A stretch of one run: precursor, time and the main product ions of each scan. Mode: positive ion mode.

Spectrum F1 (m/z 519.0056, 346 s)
193.1288 238; 194.1231 166; 209.1307 214; 256.9566 250; 289.0759 215; 334.1725 166; 335.2519 174; 342.2745 198; 355.2266 166; 357.2008 206; 386.4750 193; 409.3122 166; 417.2337 175; 433.1675 166; 435.3041 215; 442.3044 387; 442.9901 242; 444.3192 210; 451.4925 246; 452.2869 261; 453.2953 255; 453.4820 172; 456.3467 217; 469.2969 187; 470.2973 231; 471.3107 170; 477.2990 185; 482.2960 196; 499.3405 202; 500.2679 175; 511.2981 166; 515.3068 271; 517.1899 170; 517.2448 166; 517.3126 999; 517.3584 223

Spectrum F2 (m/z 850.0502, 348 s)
415.2104 96; 416.2128 57; 437.1922 999; 438.1975 231; 439.2003 58; 808.0026 275; 809.0033 86

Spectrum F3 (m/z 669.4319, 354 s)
213.1620 122; 217.1109 107; 221.0748 106; 222.1234 106; 227.1996 97; 251.1315 116; 263.2086 135; 265.1337 107; 273.1098 127; 274.2021 103; 289.1711 113; 293.2060 96; 323.1024 116; 331.1914 107; 335.2192 999; 336.2184 93; 337.2321 191; 344.1796 122; 353.1012 127; 354.1817 97; 357.2025 339; 359.2250 106; 369.2041 109; 389.2151 120; 423.3289 96; 473.3590 112; 485.3233 169; 548.3099 102; 549.4000 99; 563.4497 96; 570.2872 122; 588.2709 109; 601.2411 138; 618.3380 115; 666.3932 131; 669.4288 161

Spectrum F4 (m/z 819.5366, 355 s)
335.2179 381; 336.2232 40; 369.1952 52; 507.3078 999; 508.3135 430; 509.3155 85; 510.3302 44

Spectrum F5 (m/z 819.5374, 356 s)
199.1469 55; 259.1177 42; 271.1757 42; 271.2074 51; 277.2107 50; 287.0500 54; 301.1793 48; 319.1217 59; 321.2254 54; 329.1924 52; 331.1794 76; 335.2227 282; 383.1910 51; 401.1766 48; 406.2582 43; 411.0227 43; 429.2474 82; 443.2343 43; 486.3251 75; 505.2864 48; 507.2299 42; 507.3064 999; 508.3178 138; 509.3210 94; 511.2927 42; 511.3323 144; 514.2809 53; 525.3185 57; 526.0314 47; 571.1834 68; 571.6447 48; 623.7751 62; 643.3640 44; 675.3008 44; 707.2716 53; 709.8198 49

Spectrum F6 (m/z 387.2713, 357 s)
225.0792 78; 231.0392 78; 245.0689 77; 247.0835 40; 251.0689 67; 256.2218 49; 257.2225 53; 267.0564 64; 285.0981 41; 287.1102 55; 297.0886 44; 298.1163 34; 299.2090 61; 305.0616 81; 311.1811 56; 325.2010 27; 328.2278 72; 333.1843 52; 339.1917 78; 347.1536 57; 356.1846 72; 360.1928 53; 361.0705 56; 364.1841 30; 365.1541 41; 369.1703 69; 369.2169 68; 384.3318 38; 385.2303 40; 387.2706 999

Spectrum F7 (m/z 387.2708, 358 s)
199.1464 57; 203.0756 61; 222.0930 70; 243.1836 23; 245.0078 32; 249.1222 52; 251.0966 73; 265.2540 66; 266.1595 73; 282.1001 57; 301.1415 64; 313.1290 51; 331.2157 38; 341.3263 83; 367.1734 58; 369.1664 29; 370.2093 67; 371.2088 49; 385.2335 46; 387.2740 999

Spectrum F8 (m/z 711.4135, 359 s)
330.1794 56; 331.1958 93; 332.1942 91; 347.1931 53; 349.2036 181; 350.2051 55; 366.2046 50; 367.2164 135; 375.1840 210; 376.1875 51; 393.1926 555; 394.1969 109; 411.2043 999; 412.2096 168; 525.8145 41; 711.4103 157

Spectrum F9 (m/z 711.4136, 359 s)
181.1025 50; 243.1141 51; 253.1532 56; 303.1572 53; 331.2004 127; 335.2138 59; 349.2063 205; 350.2012 71; 365.2128 131; 366.1890 53; 367.2147 131; 371.1561 50; 372.7053 51; 373.1546 67; 375.1824 240; 376.1837 80; 381.2627 55; 391.2140 60; 393.1958 579; 394.1956 184; 395.2019 50; 397.2230 76; 407.3026 55; 411.2068 999; 412.2058 221; 433.7108 74; 442.2074 52; 457.2577 71; 480.2749 51; 520.2021 58; 529.2625 91; 596.1626 55; 641.3336 54; 643.2196 61; 653.2733 80; 692.2576 68

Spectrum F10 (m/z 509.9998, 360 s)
183.1151 102; 188.1510 97; 190.0444 94; 201.1627 88; 207.1736 80; 235.0962 78; 237.1143 69; 263.1279 99; 285.1827 93; 304.1165 72; 306.2191 73; 321.9677 76; 340.2785 75; 350.9696 76; 351.1869 77; 357.2064 83; 369.1951 73; 369.2372 64; 393.2186 78; 403.1596 70; 403.2193 83; 411.2120 86; 413.2704 62; 429.3467 115; 435.3177 88; 438.3466 90; 439.1233 62; 451.2401 93; 453.3182 65; 460.4993 74; 470.3328 70; 474.2953 62; 493.3609 76; 494.3497 103; 507.3067 999; 508.3192 204

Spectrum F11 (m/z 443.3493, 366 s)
174.1137 122; 175.1163 117; 183.1182 160; 185.1344 137; 188.1181 134; 191.1261 201; 199.1460 249; 202.1323 119; 211.1448 148; 215.1438 173; 220.1374 141; 237.1599 156; 249.1717 228; 251.1837 133; 253.1925 194; 267.1723 191; 269.1884 184; 269.2346 160; 270.1943 168; 273.1794 139; 285.1847 999; 286.1892 420; 287.1993 936; 287.2372 150; 288.2014 194; 297.2173 177; 299.2055 136; 310.2308 134; 313.2142 256; 381.1324 158; 383.2903 140; 407.3300 192; 408.3414 225; 415.2753 143; 425.3457 314; 443.3462 521

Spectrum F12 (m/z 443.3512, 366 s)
175.1105 395; 187.1473 205; 189.1644 260; 191.1058 291; 191.1445 180; 207.1158 218; 215.1465 252; 225.1617 230; 227.1841 210; 229.1545 191; 241.1902 245; 245.1560 200; 251.1831 221; 257.1914 239; 267.1733 337; 268.1800 186; 269.1845 618; 271.2067 171; 273.2543 213; 281.1895 218; 285.1837 999; 286.1898 565; 287.2050 405; 288.2000 248; 299.2021 465; 313.2113 203; 315.2306 257; 323.2426 195; 337.2826 198; 341.2557 320; 381.1915 221; 389.3210 312; 399.3337 296; 400.3278 267; 425.3358 508; 443.3554 741

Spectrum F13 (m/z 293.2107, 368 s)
170.1076 50; 189.1244 113; 199.1525 114; 200.8006 113; 220.1713 126; 238.1580 55; 245.0758 64; 250.1628 84; 252.2604 87; 254.1504 88; 255.1363 100; 269.9341 119; 279.1537 84; 283.1387 41; 293.2110 999

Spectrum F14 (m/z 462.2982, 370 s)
181.0880 136; 189.1252 149; 193.1552 136; 201.0937 135; 211.0581 136; 218.0816 122; 218.9672 121; 224.1152 155; 237.2312 135; 241.1921 141; 283.2459 161; 285.1873 158; 305.1146 119; 310.2610 175; 317.1105 116; 318.2742 172; 321.2772 127; 332.1480 122; 335.1763 169; 337.2715 999; 338.2678 132; 341.2539 128; 345.0595 132; 357.1687 122; 363.2166 125; 384.1613 114; 391.1731 121; 397.3240 117; 407.0999 116; 411.1942 139; 415.2352 175; 426.1854 124; 442.3396 146; 443.3485 255; 444.3341 119; 459.2596 121

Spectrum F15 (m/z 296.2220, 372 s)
165.0697 142; 169.1104 124; 178.0138 171; 183.1097 254; 185.1338 126; 197.1267 164; 198.1447 227; 199.1018 158; 202.1481 167; 207.0155 99; 209.2071 150; 210.1363 89; 211.1555 386; 213.1213 225; 214.0952 110; 219.0148 197; 219.1698 124; 221.1392 191; 231.0291 144; 234.1866 203; 235.0621 236; 238.1717 181; 239.1824 55; 253.1932 999; 263.1483 120; 283.0211 97; 293.1442 181

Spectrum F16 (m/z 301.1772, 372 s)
169.0977 215; 171.1294 94; 181.0979 232; 182.1104 108; 183.1140 189; 199.1508 134; 207.0676 177; 211.1535 156; 212.1524 205; 213.1608 168; 221.1369 83; 238.1234 118; 238.1794 95; 241.2334 134; 253.1952 999; 254.2001 232; 254.2428 61; 256.2979 121; 261.0525 130; 261.0897 146; 265.1346 104; 268.3007 118; 283.3163 99; 285.0173 62; 291.1500 172; 299.0886 121

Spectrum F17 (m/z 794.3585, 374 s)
195.1214 47; 203.1842 54; 209.1289 50; 216.1808 51; 288.1367 63; 309.2302 61; 325.2065 46; 337.2231 51; 341.1444 46; 352.2299 99; 366.2178 49; 378.6548 48; 408.7451 72; 409.1514 53; 414.7023 45; 429.3055 54; 433.1075 55; 435.2417 48; 438.2975 45; 444.3202 58; 450.1737 50; 495.2886 65; 515.3973 47; 516.1385 53; 555.0558 44; 576.8835 59; 588.7432 48; 593.0043 45; 614.2803 57; 616.3032 47; 618.2938 46; 635.5869 45; 674.3047 59; 734.3336 323; 735.3505 184; 794.3555 999

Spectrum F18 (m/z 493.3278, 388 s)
176.0656 168; 189.1201 125; 205.1076 108; 221.1116 122; 227.1032 89; 227.1407 127; 245.1047 143; 245.1863 136; 256.9405 121; 265.1670 107; 271.2043 122; 289.1959 141; 290.0320 111; 297.1968 89; 308.3274 151; 323.1571 85; 325.1536 89; 342.1545 130; 353.1915 82; 369.2426 110; 379.1993 83; 380.2184 89; 381.3181 89; 389.2183 102; 393.2046 85; 394.3349 129; 409.0714 113; 426.2368 83; 444.3504 185; 449.3342 82; 451.3162 74; 456.2172 86; 462.2596 74; 473.3235 97; 491.2989 179; 493.3347 999

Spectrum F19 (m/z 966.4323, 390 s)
180.1368 93; 191.0874 106; 223.1718 72; 228.1022 73; 267.1935 75; 309.1788 72; 331.1599 63; 345.1692 65; 345.2364 63; 385.0392 85; 403.1126 81; 404.2507 108; 435.0297 67; 446.1526 83; 457.3303 93; 493.3237 119; 494.3304 203; 496.2669 66; 520.2358 74; 537.3776 81; 539.6787 62; 590.2346 95; 591.1938 72; 607.7291 72; 621.3015 74; 651.3201 101; 670.6165 62; 724.3668 65; 768.1421 72; 846.5446 65; 857.8775 72; 906.3987 229; 907.4073 109; 913.5386 62; 963.5764 68; 966.4284 999

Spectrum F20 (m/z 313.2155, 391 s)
171.1196 229; 173.1519 214; 181.1013 133; 188.1595 118; 199.1076 182; 211.1483 155; 223.1431 186; 231.2102 159; 238.1637 188; 241.0748 250; 253.1932 252; 254.1618 214; 255.1504 171; 257.1015 135; 269.1901 288; 275.1983 136; 287.0929 138; 298.1971 146; 301.0740 119; 313.2129 999

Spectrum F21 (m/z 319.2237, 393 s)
174.1320 137; 176.1559 164; 182.1070 143; 187.1429 282; 188.1496 110; 189.1297 483; 197.1363 270; 200.1218 110; 201.1263 232; 201.1593 127; 202.0747 169; 202.1597 134; 203.0321 108; 209.1254 104; 210.1061 164; 211.1459 336; 213.1254 183; 215.1462 131; 229.1522 164; 230.1623 145; 233.1202 114; 233.1407 134; 238.1736 102; 239.1437 140; 242.1610 148; 243.2096 833; 244.2160 291; 253.1917 561; 254.2019 127; 261.1471 108; 271.2053 999; 272.2073 478; 301.2186 156; 302.2423 149; 303.1245 158; 317.1657 118

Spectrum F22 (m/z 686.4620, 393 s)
272.2139 160; 301.2153 999; 302.2191 221; 318.2195 88

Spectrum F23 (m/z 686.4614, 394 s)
185.1329 100; 191.1295 90; 207.0996 89; 214.0311 77; 243.2141 159; 257.1853 74; 272.2162 182; 274.2086 96; 275.1709 109; 277.2168 74; 283.1660 73; 301.2132 999; 302.2205 332; 303.2190 119; 331.1317 77; 333.2076 73; 336.2228 111; 340.2487 92; 342.1969 73; 349.2289 83; 349.2643 103; 352.2433 78; 353.1962 120; 357.1829 83; 377.1587 84; 387.2263 82; 389.2488 80; 394.7044 74; 419.2460 79; 431.1974 76; 440.2349 95; 446.1960 80; 476.7379 82; 565.3506 74; 625.4291 77; 684.4977 81

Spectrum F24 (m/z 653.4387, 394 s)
191.1065 45; 296.1567 40; 317.1926 54; 319.2210 232; 329.1703 204; 330.1806 72; 335.1838 88; 337.1094 47; 339.1940 103; 353.1997 64; 357.2025 999; 357.2481 50; 358.2139 214; 360.2159 97; 361.1736 45; 375.2117 58; 443.1845 41; 618.4006 58; 619.3965 41; 651.4150 80

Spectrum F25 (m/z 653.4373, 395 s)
178.1177 93; 207.1424 81; 223.1259 77; 239.1725 79; 251.0540 71; 256.1259 75; 269.2270 73; 277.1978 67; 293.2473 95; 317.1730 71; 319.2244 119; 329.1689 100; 335.1864 265; 336.1860 69; 336.2799 75; 339.6593 75; 353.2029 200; 357.2066 999; 358.2053 388; 367.2499 93; 374.9603 76; 377.1866 71; 401.1259 75; 408.2596 103; 439.2435 85; 469.3394 75; 495.2333 80; 503.0276 77; 533.2799 75; 609.2798 80; 617.3685 92; 618.3787 121; 626.8605 76; 635.3887 134; 651.3757 96; 651.4109 77

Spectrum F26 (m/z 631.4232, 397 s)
185.1072 86; 195.1177 61; 201.1587 73; 205.0495 67; 206.1161 83; 221.1196 58; 221.1552 63; 227.1827 71; 249.1646 74; 253.1946 81; 259.1311 86; 279.1227 67; 299.1052 82; 304.1625 64; 317.1774 412; 318.1821 84; 321.1805 80; 333.2038 86; 335.1877 999; 336.1960 215; 337.1055 84; 337.1970 153; 353.1541 68; 353.2012 960; 354.2039 248; 371.2085 82; 373.2570 77; 381.2043 73; 393.2061 65; 451.2175 76; 495.3525 87; 517.1902 68; 521.3109 73; 572.2607 78; 577.4203 62; 628.4402 77

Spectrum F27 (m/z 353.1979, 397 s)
178.1881 76; 182.1162 259; 185.1275 140; 196.1376 104; 200.1244 476; 201.0944 81; 201.1453 92; 225.1390 122; 230.1597 85; 251.0923 76; 255.0864 100; 262.0659 54; 289.0875 187; 294.2366 117; 295.1214 118; 312.2509 516; 313.2668 111; 317.0589 60; 317.1801 283; 318.1848 106; 335.1878 999; 336.1852 181; 337.1909 59; 338.3432 81; 353.1985 161

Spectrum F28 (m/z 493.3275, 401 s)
171.1221 24; 179.0765 20; 184.0718 22; 190.1586 20; 193.1642 22; 199.1436 24; 201.1248 19; 205.1583 25; 231.0986 19; 235.1325 24; 257.1012 28; 258.1510 18; 259.1715 23; 270.8713 26; 273.1853 19; 282.2324 32; 287.1689 20; 287.2073 23; 291.1931 21; 313.1682 22; 319.0772 25; 334.0808 19; 335.1588 18; 338.0076 23; 341.2082 18; 370.1111 23; 384.7083 29; 391.3432 20; 393.7050 23; 395.2255 24; 434.3046 18; 439.3648 18; 457.3430 16; 462.2328 16; 476.2545 19; 493.3267 999

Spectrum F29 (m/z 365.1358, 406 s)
199.0276 93; 246.0193 63; 255.0935 104; 284.2881 96; 297.1100 77; 301.1100 41; 309.1569 59; 311.1814 89; 321.1261 64; 349.1455 51; 365.1363 999

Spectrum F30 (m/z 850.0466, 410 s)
177.0220 54; 198.0750 44; 233.1749 43; 283.1653 40; 317.2066 100; 348.1014 45; 365.1306 154; 366.1432 55; 381.6800 68; 421.2316 47; 425.2131 49; 437.2357 43; 438.6692 51; 458.3901 53; 459.0625 48; 469.6774 42; 480.2696 47; 495.2165 51; 509.3218 141; 510.3278 41; 547.4031 41; 640.2970 42; 677.0886 53; 696.4525 40; 724.4111 61; 747.3415 50; 775.4042 43; 779.2567 63; 781.5777 50; 787.1917 41; 796.3838 40; 807.9984 999; 808.9944 151; 810.0124 57; 816.2943 40; 837.3756 46

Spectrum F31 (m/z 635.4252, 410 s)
179.1735 49; 187.1407 59; 201.0709 51; 201.1268 56; 225.1761 60; 229.1989 57; 234.0854 55; 254.1943 49; 255.1361 41; 263.1915 42; 267.1427 53; 272.1118 52; 279.2301 48; 281.1905 53; 287.0877 50; 293.2211 49; 301.2120 44; 317.1557 70; 317.2065 999; 318.2132 222; 319.2148 71; 321.2376 86; 338.2027 86; 339.1902 320; 357.2711 45; 360.0547 43; 360.3135 45; 365.1344 185; 369.1879 68; 370.0475 64; 388.2751 46; 473.2778 41; 539.7169 46; 601.3714 42; 627.3089 42; 633.4198 43

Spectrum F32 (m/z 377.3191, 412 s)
195.1404 127; 197.1327 71; 199.0260 50; 201.0061 93; 201.1257 107; 207.1240 160; 216.1259 80; 233.1013 146; 241.0545 165; 241.9655 93; 251.0136 157; 251.1729 265; 252.1867 159; 253.1924 122; 255.2160 132; 270.1376 116; 286.2075 129; 299.0158 88; 302.1846 129; 307.0602 105; 307.2426 118; 308.2434 104; 317.1465 110; 336.2734 122; 337.1997 118; 341.1714 60; 357.1750 58; 357.2270 101; 361.1417 77; 375.3358 61; 377.3177 999

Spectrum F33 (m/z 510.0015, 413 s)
203.1442 304; 203.1819 197; 216.1109 322; 228.1322 227; 233.1882 549; 235.1387 251; 244.1830 325; 252.2021 289; 260.1204 331; 262.1436 355; 271.2054 292; 279.0953 233; 280.1507 298; 298.1613 274; 310.9657 191; 317.2658 206; 377.3145 999; 378.3201 358; 387.6819 248; 388.2053 224; 394.2213 203; 396.2898 191; 418.0944 197; 429.3053 203; 433.4760 224; 459.2753 236; 469.3475 295; 479.3258 295; 489.2893 316; 491.3222 534; 493.3290 295; 495.3815 209; 501.2408 271; 507.3052 510; 508.3568 224

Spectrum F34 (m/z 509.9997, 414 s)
95.9377 621; 188.1622 865; 189.1640 614; 193.0994 448; 195.1171 455; 199.0382 666; 207.1078 519; 213.1293 371; 233.1860 551; 237.0982 397; 249.1511 448; 260.1728 474; 261.1076 519; 302.1430 576; 313.2469 544; 319.2320 448; 329.2619 775; 337.0056 903; 338.2118 685; 359.2203 589; 377.3216 909; 377.4637 525; 394.2106 429; 395.4517 403; 411.1999 467; 411.2496 999; 413.0195 634; 425.1955 621; 449.2453 653; 450.2480 480; 453.2641 576; 465.3182 602; 475.2589 519; 479.3176 467; 507.3311 736; 508.4034 410

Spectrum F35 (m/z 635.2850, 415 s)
183.0919 70; 189.0550 116; 196.0996 67; 209.1769 69; 210.1177 86; 216.0723 275; 217.0844 70; 271.1992 72; 299.2023 94; 300.2859 66; 303.0846 82; 315.1897 114; 331.1783 76; 337.1882 65; 351.1823 71; 369.1934 138; 375.9493 69; 382.1628 68; 383.2216 72; 409.3598 72; 410.1690 196; 411.1684 73; 414.1638 145; 427.1686 89; 428.1661 80; 432.1924 67; 441.1867 361; 443.1882 86; 443.2133 95; 457.3569 66; 498.1888 60; 537.2631 86; 549.0641 60; 597.2183 69; 633.3839 86; 635.2807 999

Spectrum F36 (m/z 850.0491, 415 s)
192.1409 51; 273.1273 45; 288.0869 42; 357.1674 41; 357.2029 78; 358.2454 50; 377.1573 51; 463.1564 42; 467.3126 71; 523.2062 41; 525.2735 42; 551.2794 72; 574.2302 49; 583.2886 40; 658.3384 46; 667.2400 41; 716.7704 40; 798.9738 41; 808.0009 999; 809.0034 170; 847.5318 42

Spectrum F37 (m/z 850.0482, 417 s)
209.1802 60; 215.1231 41; 242.1316 43; 272.0910 50; 274.9637 44; 317.2097 61; 359.2130 47; 441.7666 55; 462.0627 42; 465.9064 42; 471.1393 43; 493.3617 55; 512.2435 42; 538.1965 43; 550.3118 41; 551.2546 40; 588.2617 46; 594.3427 56; 617.6662 49; 659.7949 54; 675.9659 75; 680.8671 49; 681.3159 53; 727.4685 48; 748.2975 49; 789.3120 42; 808.0035 999; 809.0136 266; 821.2903 41; 835.5306 50; 848.4506 42

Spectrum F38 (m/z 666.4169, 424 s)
187.1491 47; 213.1603 48; 219.1108 43; 245.1526 40; 247.0735 50; 259.2204 50; 264.9066 33; 269.1854 44; 272.1956 38; 277.1638 33; 287.1652 39; 289.1839 42; 309.1227 39; 312.1665 44; 321.1365 42; 341.2963 37; 412.3015 46; 426.3616 37; 434.0995 34; 439.1586 34; 455.1916 44; 489.8528 52; 493.2575 38; 506.2567 40; 511.1886 33; 554.4229 40; 578.2635 51; 582.2711 34; 591.5514 36; 603.3560 46; 618.4169 38; 621.3276 47; 648.4531 36; 663.4263 33; 664.4085 53; 666.4141 999

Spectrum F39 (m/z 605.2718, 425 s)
184.1192 237; 186.1353 192; 193.1337 182; 203.0646 330; 209.1297 252; 210.1294 184; 215.0715 186; 216.0737 768; 227.1777 168; 235.0831 168; 241.1468 184; 294.1571 166; 316.1537 176; 318.2255 201; 320.2178 166; 329.2293 223; 329.2817 190; 353.1542 176; 384.1465 168; 388.0219 162; 394.1606 184; 397.1530 178; 407.3041 194; 410.1722 329; 411.1382 330; 411.1742 999; 412.1880 416; 436.3295 166; 456.3165 164; 492.1151 192; 519.3207 168; 527.0134 170; 529.3162 195; 589.3859 176; 603.4088 178; 605.2692 987

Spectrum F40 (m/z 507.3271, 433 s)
172.0813 81; 199.1467 53; 207.0989 53; 215.1818 59; 228.1091 53; 235.1324 87; 237.1044 58; 243.1672 61; 257.1127 72; 258.1100 45; 260.0426 64; 270.1715 78; 285.2234 77; 303.1084 43; 311.0742 82; 313.2122 58; 317.2104 56; 321.9268 114; 349.1926 108; 367.3134 46; 371.1787 63; 374.2309 53; 375.1771 41; 421.3064 42; 441.3225 55; 450.0723 49; 455.3487 51; 464.3192 45; 470.3281 43; 471.3427 42; 473.3841 49; 477.3007 100; 493.3380 43; 505.1055 50; 505.3327 83; 507.3285 999

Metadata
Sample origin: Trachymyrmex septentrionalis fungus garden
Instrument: maXis
Sample: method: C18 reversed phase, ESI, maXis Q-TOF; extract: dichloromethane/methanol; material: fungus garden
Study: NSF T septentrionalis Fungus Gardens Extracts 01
